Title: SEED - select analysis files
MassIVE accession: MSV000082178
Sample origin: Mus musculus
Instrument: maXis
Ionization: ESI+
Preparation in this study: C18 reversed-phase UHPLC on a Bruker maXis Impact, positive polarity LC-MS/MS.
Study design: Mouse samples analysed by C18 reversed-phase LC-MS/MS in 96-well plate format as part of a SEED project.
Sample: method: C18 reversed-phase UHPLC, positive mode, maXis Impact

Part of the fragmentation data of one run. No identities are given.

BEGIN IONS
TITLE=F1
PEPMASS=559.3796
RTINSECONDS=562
157.123 5
184.890 6
457.298 6
515.335 5
536.369 7
536.870 5
559.378 100
END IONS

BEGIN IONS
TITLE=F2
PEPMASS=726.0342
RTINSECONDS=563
117.095 90
175.135 100
186.127 46
233.178 82
END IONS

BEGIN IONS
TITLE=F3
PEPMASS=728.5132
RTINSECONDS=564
117.095 10
175.137 6
389.259 5
706.500 4
725.503 4
728.515 100
END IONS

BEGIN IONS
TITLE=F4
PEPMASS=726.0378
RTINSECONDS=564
117.095 88
175.139 100
233.179 70
291.218 49
389.252 44
563.386 52
END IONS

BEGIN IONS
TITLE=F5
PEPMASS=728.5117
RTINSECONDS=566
87.046 7
175.135 6
186.128 7
311.300 8
706.177 5
706.494 5
728.513 100
END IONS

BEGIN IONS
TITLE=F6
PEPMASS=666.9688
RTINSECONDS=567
87.046 100
117.092 8
175.135 11
203.132 25
226.955 8
233.181 12
261.177 7
341.202 9
646.437 16
646.953 15
663.431 8
END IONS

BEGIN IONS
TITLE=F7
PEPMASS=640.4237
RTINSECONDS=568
87.046 13
133.087 5
203.133 5
252.875 5
617.917 8
640.422 100
END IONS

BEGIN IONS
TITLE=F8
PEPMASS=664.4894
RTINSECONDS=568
87.046 100
88.045 9
117.092 22
145.086 11
157.125 7
175.137 13
200.126 7
203.133 28
233.179 13
261.174 12
417.254 8
661.485 9
664.492 8
END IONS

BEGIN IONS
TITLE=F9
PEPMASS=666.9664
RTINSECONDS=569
81.033 6
87.046 100
88.049 5
115.078 4
117.094 8
145.090 12
158.969 6
175.139 11
203.133 33
261.178 9
341.201 8
417.258 5
475.299 6
533.343 5
591.391 5
646.441 18
646.945 26
647.959 5
END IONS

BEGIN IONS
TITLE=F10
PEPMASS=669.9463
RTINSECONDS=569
81.033 2
87.046 19
145.091 2
200.127 2
203.129 5
255.158 2
261.174 2
399.242 1
417.257 2
457.298 2
475.300 3
646.444 6
646.944 5
647.449 4
647.948 1
649.434 1
667.456 2
669.949 100
END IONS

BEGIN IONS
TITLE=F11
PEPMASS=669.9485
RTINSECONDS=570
87.046 28
145.089 3
200.129 1
203.132 10
226.954 2
261.172 3
341.199 2
417.253 2
457.285 2
475.297 5
591.381 2
631.421 1
646.381 1
646.441 9
646.943 5
647.461 3
647.950 1
669.946 100
END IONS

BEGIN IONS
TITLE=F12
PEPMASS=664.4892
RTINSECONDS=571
81.033 6
87.046 100
99.085 5
117.093 9
145.090 4
175.135 6
203.129 20
226.955 6
233.178 5
255.159 6
261.174 6
284.821 4
341.198 10
399.240 5
533.337 4
622.048 4
646.446 6
END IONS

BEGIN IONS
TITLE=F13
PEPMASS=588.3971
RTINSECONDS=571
99.080 6
157.125 10
158.964 4
565.406 6
565.891 6
567.871 6
588.401 100
END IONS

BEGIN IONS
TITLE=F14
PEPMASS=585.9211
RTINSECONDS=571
99.082 62
117.093 71
157.127 90
184.894 48
565.399 100
565.894 63
582.392 58
582.886 65
583.389 71
END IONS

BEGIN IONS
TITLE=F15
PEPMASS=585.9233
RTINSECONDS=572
82.947 27
99.081 27
157.126 100
158.966 28
215.165 28
429.296 25
565.890 34
582.882 72
583.396 35
END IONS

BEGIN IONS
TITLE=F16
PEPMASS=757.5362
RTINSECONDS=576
87.045 4
117.093 9
215.149 4
233.180 4
757.538 100
END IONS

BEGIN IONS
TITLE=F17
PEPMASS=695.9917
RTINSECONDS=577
87.046 100
88.050 9
90.980 7
115.076 11
117.095 12
145.089 13
158.965 8
175.137 22
200.125 8
203.133 21
226.957 23
341.202 9
417.255 9
675.467 19
676.472 11
END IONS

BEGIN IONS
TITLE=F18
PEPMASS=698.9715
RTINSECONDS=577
81.037 2
87.046 30
117.093 2
140.070 2
200.127 3
203.134 11
261.176 2
313.205 2
341.196 2
417.259 3
457.288 2
675.471 3
675.963 5
698.970 100
END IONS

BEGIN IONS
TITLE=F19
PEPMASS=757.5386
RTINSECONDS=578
117.094 7
175.136 6
186.128 6
216.930 4
233.185 6
291.223 4
447.308 5
737.498 4
757.539 100
END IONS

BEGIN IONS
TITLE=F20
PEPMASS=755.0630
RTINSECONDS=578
117.093 100
157.125 33
175.135 62
226.954 56
233.183 32
389.261 24
447.305 28
505.350 25
END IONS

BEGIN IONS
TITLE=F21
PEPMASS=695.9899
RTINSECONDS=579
87.046 100
88.050 5
117.094 9
145.089 7
200.125 8
203.133 15
226.955 4
261.176 11
319.217 4
341.202 6
359.213 6
399.250 5
417.255 6
475.307 4
533.335 4
649.435 4
675.469 11
675.958 8
END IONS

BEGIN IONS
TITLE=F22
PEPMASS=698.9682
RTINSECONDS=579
87.047 24
88.051 1
145.092 3
157.119 1
200.127 3
203.133 6
229.147 2
261.173 2
319.225 1
341.198 2
417.256 4
476.300 1
533.341 1
591.385 1
675.464 8
675.966 3
676.463 2
698.970 100
END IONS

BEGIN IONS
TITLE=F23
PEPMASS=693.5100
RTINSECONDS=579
81.034 5
87.046 100
88.050 5
115.077 5
117.094 16
145.091 6
157.126 5
158.967 5
175.134 10
200.127 5
203.132 25
216.926 5
261.177 9
417.253 7
475.296 9
675.452 6
690.469 5
691.480 12
END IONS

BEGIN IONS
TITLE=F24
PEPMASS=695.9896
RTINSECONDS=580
87.046 100
88.049 5
99.083 4
117.093 15
145.092 6
157.125 4
175.139 5
200.127 6
203.133 21
226.959 6
233.179 6
261.177 10
417.253 6
533.344 5
649.431 5
675.466 12
675.969 11
676.468 5
END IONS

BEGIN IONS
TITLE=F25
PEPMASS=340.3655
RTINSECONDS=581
88.079 11
184.894 4
340.365 100
END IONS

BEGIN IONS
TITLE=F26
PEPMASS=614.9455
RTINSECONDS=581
99.081 27
157.125 100
175.138 24
215.173 17
411.281 14
594.919 15
596.404 16
611.411 56
611.907 58
612.401 20
END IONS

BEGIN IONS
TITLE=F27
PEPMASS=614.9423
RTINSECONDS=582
87.046 33
99.082 15
157.127 100
215.171 16
226.956 16
344.795 16
362.838 17
429.292 24
594.417 30
594.925 19
611.399 40
611.910 84
612.412 47
613.410 17
END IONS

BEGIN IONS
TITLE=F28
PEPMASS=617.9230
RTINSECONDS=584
87.046 5
99.083 5
115.078 7
157.124 10
158.971 4
216.929 5
269.941 5
393.971 8
413.979 4
415.977 6
476.005 13
477.997 11
540.017 23
558.033 8
594.421 9
594.919 5
615.603 6
617.924 100
END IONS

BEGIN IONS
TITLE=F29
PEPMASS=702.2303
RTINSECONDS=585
223.068 29
225.053 11
226.959 14
285.013 22
286.016 7
297.090 9
299.068 39
355.079 65
356.080 21
357.073 16
359.036 31
360.034 8
371.110 15
429.097 16
698.471 17
698.968 100
699.469 36
699.972 19
END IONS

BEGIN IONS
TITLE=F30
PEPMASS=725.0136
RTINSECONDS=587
81.032 5
87.046 100
117.095 10
145.090 6
175.138 11
200.127 15
203.131 22
204.136 7
226.956 7
229.148 7
261.175 11
359.218 5
417.258 6
467.320 5
573.367 5
649.431 5
704.479 13
704.987 7
END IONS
